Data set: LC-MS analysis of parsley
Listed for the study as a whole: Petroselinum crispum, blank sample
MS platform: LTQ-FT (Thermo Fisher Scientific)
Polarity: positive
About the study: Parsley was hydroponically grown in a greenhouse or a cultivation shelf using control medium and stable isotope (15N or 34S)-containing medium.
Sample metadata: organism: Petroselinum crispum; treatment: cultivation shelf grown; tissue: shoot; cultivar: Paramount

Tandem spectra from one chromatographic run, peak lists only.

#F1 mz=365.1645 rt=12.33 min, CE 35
[165.1083,10.1]
[183.0208,99.3]
[202.9840,33.9]
[274.1526,100.0]
[275.1764,30.1]
[283.1113,64.6]
[284.0141,41.4]
[284.7114,12.5]
[305.1644,23.0]
[347.3309,16.7]

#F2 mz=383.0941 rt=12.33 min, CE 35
[180.9898,7.2]
[199.8436,11.6]
[203.1179,29.1]
[214.1841,16.8]
[221.2651,31.7]
[292.3314,100.0]
[299.0056,7.3]
[364.1461,7.1]
[365.0101,29.6]

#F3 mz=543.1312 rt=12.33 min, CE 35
[363.0903,5.6]
[381.1257,100.0]

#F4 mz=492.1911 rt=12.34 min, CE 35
[147.9494,100.0]
[183.0435,10.9]
[344.7822,2.9]

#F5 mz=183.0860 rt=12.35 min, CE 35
[69.0317,3.9]
[99.0743,3.4]
[111.0022,3.2]
[129.0099,11.5]
[147.0295,64.0]
[164.9811,100.0]

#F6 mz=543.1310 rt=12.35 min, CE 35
[363.2369,3.9]
[381.1183,100.0]

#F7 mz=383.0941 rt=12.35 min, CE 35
[216.2243,11.2]
[219.2068,19.6]
[221.1915,100.0]
[254.1179,20.5]
[276.9324,16.2]
[294.0987,25.6]
[338.8201,31.3]
[347.2832,20.5]
[354.4034,9.7]
[364.7311,19.6]

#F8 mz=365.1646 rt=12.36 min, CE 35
[185.0454,35.2]
[202.8931,89.1]
[245.1216,22.0]
[274.0166,100.0]
[274.8770,40.6]
[282.9644,33.2]
[284.2597,27.6]
[305.0860,51.6]
[335.0612,20.4]
[347.2926,51.7]

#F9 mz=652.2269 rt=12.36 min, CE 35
[270.9049,3.6]
[289.0867,6.3]
[306.3484,2.3]
[310.0402,22.2]
[325.1738,35.9]
[342.7994,9.5]
[450.9850,2.5]
[486.5400,2.8]
[489.9050,100.0]

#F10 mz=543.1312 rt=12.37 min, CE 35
[363.1025,4.6]
[381.1194,100.0]

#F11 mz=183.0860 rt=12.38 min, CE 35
[68.9716,3.8]
[99.0125,3.0]
[110.9805,3.5]
[129.0246,13.4]
[146.9974,65.3]
[164.9766,100.0]

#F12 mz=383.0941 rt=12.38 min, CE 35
[158.9318,17.1]
[183.0098,34.2]
[221.0950,100.0]
[275.0657,15.7]
[353.3248,13.3]
[365.1016,9.2]

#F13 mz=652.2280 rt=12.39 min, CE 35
[288.7911,7.2]
[306.9845,5.7]
[310.1496,28.8]
[325.0167,99.6]
[342.3776,6.3]
[342.9974,18.3]
[420.9769,4.4]
[486.6866,11.9]
[489.5500,52.0]
[490.2180,100.0]

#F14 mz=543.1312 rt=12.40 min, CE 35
[381.0925,100.0]

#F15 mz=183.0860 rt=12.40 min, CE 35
[68.9491,4.3]
[98.9494,2.7]
[111.0057,3.1]
[129.0325,11.2]
[147.0065,62.1]
[165.0170,100.0]

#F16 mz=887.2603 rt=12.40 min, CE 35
[603.9997,14.9]
[724.2166,74.0]
[781.4686,100.0]
[827.7601,78.9]
[852.0667,27.3]

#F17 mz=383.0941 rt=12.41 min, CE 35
[201.0506,16.5]
[203.0643,10.8]
[221.0976,100.0]
[295.0752,60.8]
[365.4271,31.7]

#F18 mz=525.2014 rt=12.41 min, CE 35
[270.9301,7.1]
[353.3442,4.8]
[354.3777,8.9]
[362.2780,22.2]
[363.0515,47.1]
[420.1107,7.1]
[427.0530,9.3]
[443.7139,100.0]
[444.4430,28.1]
[483.9305,4.1]

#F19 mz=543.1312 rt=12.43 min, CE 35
[363.1147,2.0]
[381.1127,100.0]

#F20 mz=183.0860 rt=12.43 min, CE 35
[68.9534,4.0]
[98.9636,3.5]
[111.0399,3.3]
[129.0036,11.6]
[147.0571,62.7]
[164.9621,100.0]

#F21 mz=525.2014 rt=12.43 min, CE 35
[183.0229,18.3]
[324.9987,15.0]
[362.8421,31.8]
[421.1884,4.9]
[427.2563,5.6]
[443.1223,24.9]
[443.8766,100.0]
[444.7407,15.6]
[478.7236,6.5]
[507.2278,7.4]

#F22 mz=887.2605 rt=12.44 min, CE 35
[486.9248,76.6]
[514.2323,100.0]
[543.2363,62.4]
[706.6086,29.5]
[754.3922,90.5]
[755.3972,18.2]
[850.9141,26.5]

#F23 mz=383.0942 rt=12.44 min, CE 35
[147.0575,22.9]
[214.0704,18.5]
[221.1372,98.4]
[251.2708,16.7]
[290.1156,35.9]
[292.2637,100.0]
[293.3491,24.6]
[364.1532,29.6]
[364.8854,32.5]
[366.2622,25.7]

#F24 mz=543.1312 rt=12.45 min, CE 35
[363.2559,2.9]
[381.1664,100.0]

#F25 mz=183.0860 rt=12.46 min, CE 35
[68.9280,4.0]
[99.0397,3.0]
[111.0637,3.4]
[128.9816,11.9]
[146.9997,62.0]
[164.9850,100.0]

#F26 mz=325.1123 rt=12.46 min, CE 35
[127.0373,14.2]
[144.9523,23.5]
[162.9347,63.8]
[252.9408,10.1]
[258.8430,11.0]
[268.1544,90.6]
[269.2454,30.6]
[271.0251,32.5]
[288.8258,100.0]
[307.0466,11.0]

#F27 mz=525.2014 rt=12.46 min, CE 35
[183.0866,38.7]
[325.0374,47.6]
[344.1591,19.3]
[344.9938,21.4]
[362.0622,9.4]
[363.0927,42.7]
[443.2192,21.9]
[443.8591,100.0]
[444.7658,11.4]
[506.9230,66.7]

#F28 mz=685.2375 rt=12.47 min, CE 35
[226.0798,82.8]
[346.2526,22.2]
[369.1426,48.5]
[429.9881,59.5]
[435.6512,19.5]
[470.5524,18.4]
[503.0248,23.7]
[505.7023,20.9]
[509.3138,35.4]
[667.3075,100.0]

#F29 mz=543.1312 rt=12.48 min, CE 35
[381.1984,100.0]

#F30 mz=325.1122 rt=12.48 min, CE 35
[126.9279,13.3]
[144.8630,24.7]
[162.9654,65.1]
[253.0355,13.3]
[268.1666,100.0]
[269.1874,26.4]
[271.0166,34.9]
[288.3421,24.9]
[289.0077,87.6]
[306.9240,14.0]

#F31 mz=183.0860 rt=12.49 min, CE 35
[68.9059,3.6]
[99.0643,3.2]
[110.9960,3.1]
[128.9959,11.9]
[146.9685,63.1]
[164.9534,100.0]

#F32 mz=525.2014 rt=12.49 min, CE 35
[183.0727,71.6]
[324.7306,46.9]
[325.3441,16.3]
[344.9174,25.7]
[349.2983,9.0]
[354.1599,15.4]
[379.2661,11.3]
[443.8446,100.0]
[506.2593,17.0]
[507.0561,81.4]

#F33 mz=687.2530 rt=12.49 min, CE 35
[373.1939,60.1]
[504.2350,51.1]
[511.2957,100.0]
[525.0583,31.2]
[525.8503,20.6]
[589.3788,42.6]
[641.4017,16.2]
[668.6778,90.7]

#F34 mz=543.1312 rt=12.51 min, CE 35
[363.1208,2.3]
[381.1377,100.0]

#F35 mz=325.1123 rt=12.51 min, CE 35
[127.0103,8.7]
[144.8992,14.4]
[162.9717,42.5]
[258.9939,10.3]
[268.1518,100.0]
[269.1835,26.0]
[271.0488,24.9]
[288.1586,11.5]
[288.9777,72.3]
[307.1412,9.0]

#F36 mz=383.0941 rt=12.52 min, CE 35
[135.0744,14.8]
[200.9400,19.2]
[202.0219,40.6]
[235.0399,27.4]
[299.3098,29.2]
[304.9871,35.7]
[311.2558,39.0]
[312.3906,9.1]
[323.4005,100.0]
[365.1255,33.6]

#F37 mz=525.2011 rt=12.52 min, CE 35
[183.0484,80.3]
[324.2629,26.4]
[325.1053,86.2]
[342.9634,57.8]
[363.2225,42.0]
[435.6840,40.3]
[443.8423,100.0]
[444.5333,26.7]
[506.3177,20.4]
[506.9987,50.4]

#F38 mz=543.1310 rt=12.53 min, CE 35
[363.0602,2.1]
[381.2006,100.0]
[451.3762,2.3]

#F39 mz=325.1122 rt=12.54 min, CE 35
[127.0426,5.5]
[144.9557,10.1]
[162.9184,24.7]
[212.1780,3.6]
[259.0417,3.6]
[268.1618,100.0]
[269.1617,21.9]
[271.0853,18.8]
[289.0298,38.6]
[306.9353,6.3]

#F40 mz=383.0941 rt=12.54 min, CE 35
[220.9982,39.4]
[234.9712,39.5]
[293.1696,12.6]
[295.3325,56.7]
[337.1252,100.0]
[355.9270,61.4]
[365.0920,12.6]
[366.1534,43.0]

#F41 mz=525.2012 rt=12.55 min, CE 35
[183.0421,37.0]
[285.2346,13.4]
[325.1934,11.0]
[359.0420,22.0]
[420.1755,26.2]
[424.1148,10.4]
[443.5367,100.0]
[444.2301,10.0]
[507.0272,61.2]
[507.7051,22.7]

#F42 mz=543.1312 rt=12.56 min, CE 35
[363.1479,2.9]
[381.1537,100.0]
[451.4844,2.3]

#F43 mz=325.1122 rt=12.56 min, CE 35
[126.9305,2.4]
[144.9518,5.4]
[162.8991,13.5]
[212.0428,3.3]
[268.1581,100.0]
[269.1832,19.8]
[271.0460,9.0]
[288.2993,7.1]
[288.9510,20.6]
[307.2524,2.6]

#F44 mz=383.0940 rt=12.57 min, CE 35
[217.0503,28.9]
[219.0625,32.3]
[221.1066,47.6]
[237.2987,25.0]
[271.9872,17.3]
[291.8470,100.0]
[320.1124,47.8]
[364.3608,47.3]
[365.0233,58.6]
[366.0997,25.3]

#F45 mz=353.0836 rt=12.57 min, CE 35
[174.9716,12.5]
[189.0262,20.2]
[231.1133,25.7]
[232.1536,77.6]
[239.1639,25.2]
[244.8322,14.5]
[249.1226,20.3]
[263.1211,32.8]
[317.2426,22.9]
[335.2142,100.0]

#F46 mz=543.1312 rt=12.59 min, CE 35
[363.1467,3.7]
[381.1559,100.0]

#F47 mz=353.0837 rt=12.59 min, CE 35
[126.9902,15.5]
[156.0062,17.3]
[192.9313,19.0]
[230.8952,10.8]
[231.9766,50.3]
[241.2624,21.4]
[311.2219,20.8]
[324.3928,13.6]
[335.1126,100.0]
[336.3854,12.6]

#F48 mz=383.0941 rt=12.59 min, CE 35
[200.9766,11.3]
[272.3083,9.4]
[279.0208,34.5]
[285.0164,19.8]
[293.0500,29.6]
[309.2245,14.2]
[337.3463,32.4]
[342.3800,24.7]
[365.1921,100.0]
[365.9644,20.7]

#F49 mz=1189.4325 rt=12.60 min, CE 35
[528.0237,85.5]
[749.1331,71.4]
[1171.2422,100.0]

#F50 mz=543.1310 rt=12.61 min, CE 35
[363.1989,5.5]
[381.0851,100.0]

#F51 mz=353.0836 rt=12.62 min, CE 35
[171.1815,12.6]
[232.1967,13.1]
[239.2108,65.4]
[254.2537,11.3]
[264.9981,16.1]
[275.2506,7.5]
[307.2731,14.1]
[317.3052,7.4]
[335.1738,100.0]
[336.1768,15.5]

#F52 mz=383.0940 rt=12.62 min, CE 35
[208.0120,17.8]
[219.0412,28.1]
[229.2321,22.2]
[285.1367,21.4]
[292.8863,20.2]
[295.1839,31.5]
[296.1210,20.1]
[337.3157,62.1]
[365.2527,100.0]
[366.0392,21.0]

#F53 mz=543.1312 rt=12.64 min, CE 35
[363.1381,3.2]
[381.1266,100.0]

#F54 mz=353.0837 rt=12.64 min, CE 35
[118.0469,11.7]
[154.0106,9.0]
[189.1274,29.2]
[223.0617,28.9]
[239.1207,27.0]
[257.0449,11.4]
[263.0229,15.5]
[290.1747,26.4]
[294.0381,10.8]
[335.2678,100.0]

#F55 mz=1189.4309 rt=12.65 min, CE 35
[684.1660,74.8]
[968.4015,97.6]
[1022.7059,100.0]

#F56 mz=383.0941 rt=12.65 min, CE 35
[203.0634,35.0]
[219.0195,100.0]
[221.1619,42.0]
[251.0081,27.1]
[277.3211,51.9]
[284.7003,66.6]
[337.2764,59.0]
[346.9203,31.8]
[365.2650,36.2]
[373.3289,58.8]

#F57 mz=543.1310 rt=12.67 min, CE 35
[381.2078,100.0]

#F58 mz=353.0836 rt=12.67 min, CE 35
[183.1365,30.2]
[223.0197,30.2]
[231.1158,27.8]
[233.0895,45.0]
[239.1086,27.3]
[261.0673,35.1]
[292.9228,26.8]
[307.0820,63.5]
[316.9264,24.6]
[335.3202,100.0]

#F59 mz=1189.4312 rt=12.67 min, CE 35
[685.1187,100.0]
[1040.2502,33.7]
[1042.3940,46.4]

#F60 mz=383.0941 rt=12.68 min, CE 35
[123.0674,20.8]
[219.0604,25.6]
[221.0677,100.0]
[285.0161,33.0]
[293.2191,20.2]
[320.9550,19.7]
[323.0909,28.1]
[337.2896,35.1]
[364.3097,37.8]
[365.1042,22.2]

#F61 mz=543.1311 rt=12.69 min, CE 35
[363.2373,2.1]
[381.0750,100.0]

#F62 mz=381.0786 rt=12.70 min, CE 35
[157.0529,3.5]
[179.1254,5.1]
[183.0177,3.8]
[200.9666,100.0]
[204.0778,4.1]
[219.1279,83.5]
[321.2459,3.5]
[333.8912,3.5]
[345.1116,5.7]
[362.8865,33.6]

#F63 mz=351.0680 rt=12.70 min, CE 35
[183.1357,34.4]
[186.1732,27.7]
[189.0430,100.0]
[204.1611,55.3]
[260.1746,91.3]
[260.9207,23.9]
[273.0623,19.9]
[307.1426,23.2]
[332.2051,48.2]
[333.1017,45.6]

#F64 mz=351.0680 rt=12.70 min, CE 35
[139.8793,46.0]
[172.9883,53.2]
[186.9236,36.4]
[250.8748,38.0]
[293.1662,85.1]
[307.0119,47.8]
[308.1342,72.3]
[334.3025,100.0]
[335.1632,77.9]
[336.1111,67.8]

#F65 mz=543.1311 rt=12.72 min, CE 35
[381.1180,100.0]

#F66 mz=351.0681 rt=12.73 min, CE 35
[168.9688,11.1]
[183.1255,32.2]
[189.2347,100.0]
[195.1450,11.9]
[237.0252,10.0]
[259.0947,26.6]
[275.0044,8.9]
[305.9452,34.9]
[332.7170,49.7]
[335.1358,19.0]

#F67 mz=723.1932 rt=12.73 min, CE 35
[390.7612,29.2]
[397.1019,100.0]
[422.2340,94.3]
[425.3124,15.0]
[500.4202,87.7]
[560.9508,54.0]
[563.2307,57.6]
[587.1503,34.4]
[629.8600,49.0]
[678.3431,94.5]

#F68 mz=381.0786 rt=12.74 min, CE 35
[186.1793,3.6]
[200.9478,100.0]
[210.1101,3.8]
[219.0092,82.6]
[350.9855,2.6]

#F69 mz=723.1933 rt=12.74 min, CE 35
[381.0506,71.9]
[431.3932,67.2]
[441.2105,100.0]
[500.4030,18.0]
[520.9713,62.8]
[619.0413,50.0]

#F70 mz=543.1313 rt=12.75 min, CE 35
[381.0928,100.0]

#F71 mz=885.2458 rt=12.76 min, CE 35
[543.0961,100.0]

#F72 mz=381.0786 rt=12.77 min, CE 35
[201.0103,99.3]
[218.9763,100.0]
[345.2662,4.0]
[350.9770,3.1]

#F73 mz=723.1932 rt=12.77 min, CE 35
[396.9367,28.8]
[416.8722,44.5]
[441.0641,100.0]
[496.4491,35.9]
[704.3156,21.6]

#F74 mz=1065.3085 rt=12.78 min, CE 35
[919.7030,100.0]

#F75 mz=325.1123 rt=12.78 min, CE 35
[127.0111,13.4]
[144.9188,19.4]
[162.9136,33.0]
[258.9070,16.1]
[268.1664,77.4]
[269.2092,16.4]
[271.0308,33.6]
[288.2271,18.2]
[289.0157,100.0]
[306.9701,10.4]

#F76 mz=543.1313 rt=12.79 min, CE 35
[363.0922,13.9]
[381.1174,100.0]

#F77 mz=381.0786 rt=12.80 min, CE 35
[200.9702,84.9]
[219.0402,100.0]
[235.0776,2.1]

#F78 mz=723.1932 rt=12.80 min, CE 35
[441.1890,84.8]
[526.5883,90.4]
[560.8522,70.8]
[704.5004,100.0]
[705.5460,54.0]

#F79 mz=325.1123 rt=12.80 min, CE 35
[126.9614,14.3]
[144.9052,18.3]
[162.9372,33.8]
[253.0397,11.8]
[258.9803,14.6]
[268.1589,33.7]
[271.0403,42.5]
[288.2292,22.2]
[288.9273,100.0]
[307.1128,9.8]

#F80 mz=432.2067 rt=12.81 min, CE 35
[123.9948,50.8]
[145.0684,37.0]
[163.0665,30.9]
[252.0779,61.3]
[270.0972,100.0]
[273.2209,63.5]
[289.1642,35.4]
[325.0820,94.1]
[342.9061,48.0]
[387.3316,78.2]

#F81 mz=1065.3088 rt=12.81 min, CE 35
[873.3104,100.0]
[919.2495,20.8]

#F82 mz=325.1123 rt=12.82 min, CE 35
[126.9105,12.5]
[144.8830,17.0]
[162.9968,28.2]
[253.0555,11.9]
[259.0178,13.5]
[268.1612,12.9]
[271.0356,33.5]
[288.2907,22.3]
[288.8983,100.0]
[307.0302,8.9]

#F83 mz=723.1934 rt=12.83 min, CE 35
[561.1743,100.0]

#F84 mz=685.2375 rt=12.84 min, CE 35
[570.4821,57.4]
[610.5046,100.0]

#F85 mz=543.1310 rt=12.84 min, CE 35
[363.1783,23.9]
[381.1060,100.0]

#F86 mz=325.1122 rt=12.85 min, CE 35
[126.9588,10.1]
[144.9867,19.7]
[163.0264,25.9]
[253.0165,12.5]
[258.9667,13.3]
[268.1669,10.0]
[270.9777,34.6]
[288.2268,13.9]
[288.8971,100.0]
[307.0146,7.3]

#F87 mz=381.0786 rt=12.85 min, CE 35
[125.8862,4.0]
[201.0215,100.0]
[204.1220,3.9]
[218.9946,55.7]
[259.9828,3.8]

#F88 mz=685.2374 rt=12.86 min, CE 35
[375.4344,93.4]
[449.2103,100.0]

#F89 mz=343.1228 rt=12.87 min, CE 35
[145.1775,2.0]
[179.9899,7.2]
[252.8734,2.3]
[289.1208,2.4]
[289.8538,3.3]
[296.1575,2.4]
[307.3759,3.7]
[314.3451,100.0]
[324.3639,80.7]
[325.1885,16.6]

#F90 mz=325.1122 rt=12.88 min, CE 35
[126.9383,12.7]
[144.9464,18.9]
[162.8600,32.4]
[253.0615,11.5]
[258.9768,15.6]
[268.1489,10.5]
[271.0168,39.2]
[288.3096,20.1]
[288.9246,100.0]
[307.0201,9.0]

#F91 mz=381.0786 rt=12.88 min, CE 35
[201.0591,100.0]
[204.0792,5.3]
[219.0360,98.2]
[330.9651,4.0]
[362.0670,3.6]
[363.0912,2.1]

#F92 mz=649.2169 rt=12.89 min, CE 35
[308.3838,33.3]
[325.1545,44.8]
[508.3063,53.2]
[550.7540,16.4]
[588.3430,47.7]
[591.6517,41.0]
[612.2672,100.0]
[621.1392,52.1]
[631.5134,28.9]

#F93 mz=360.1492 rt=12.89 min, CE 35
[162.9246,6.0]
[180.0299,7.3]
[198.0107,5.2]
[258.9545,4.5]
[276.7263,5.1]
[289.0724,11.5]
[306.8478,13.3]
[324.0737,13.4]
[324.8382,100.0]
[342.7626,82.0]

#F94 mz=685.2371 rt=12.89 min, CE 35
[297.5731,33.0]
[377.4678,100.0]
[378.7784,78.9]
[391.2645,57.2]

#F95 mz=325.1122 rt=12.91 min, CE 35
[126.9967,13.7]
[144.8855,21.0]
[162.9321,36.3]
[247.0403,5.0]
[253.1213,11.8]
[258.8538,18.0]
[268.2238,10.8]
[270.9795,44.6]
[289.0692,100.0]
[307.1932,7.8]

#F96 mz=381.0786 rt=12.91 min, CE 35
[201.0304,100.0]
[204.1357,3.6]
[219.0101,71.6]

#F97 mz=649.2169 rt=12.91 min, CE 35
[316.7307,100.0]
[446.3970,47.7]
[452.5264,51.8]
[631.0522,70.8]

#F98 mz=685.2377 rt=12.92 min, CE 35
[273.1852,25.2]
[333.3152,100.0]
[335.3412,8.7]
[595.4299,43.8]

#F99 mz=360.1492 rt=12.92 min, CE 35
[126.9628,5.9]
[180.0011,7.2]
[198.0155,5.9]
[276.8012,6.8]
[289.0320,19.2]
[306.9872,12.4]
[324.1351,15.4]
[324.8468,100.0]
[342.1024,10.7]
[342.9198,79.7]

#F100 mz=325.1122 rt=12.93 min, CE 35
[126.9429,12.9]
[144.9665,15.2]
[162.9665,26.0]
[253.0479,11.1]
[258.9831,12.0]
[268.1539,9.4]
[271.0111,33.9]
[288.2453,15.1]
[288.8823,100.0]
[306.9489,10.2]
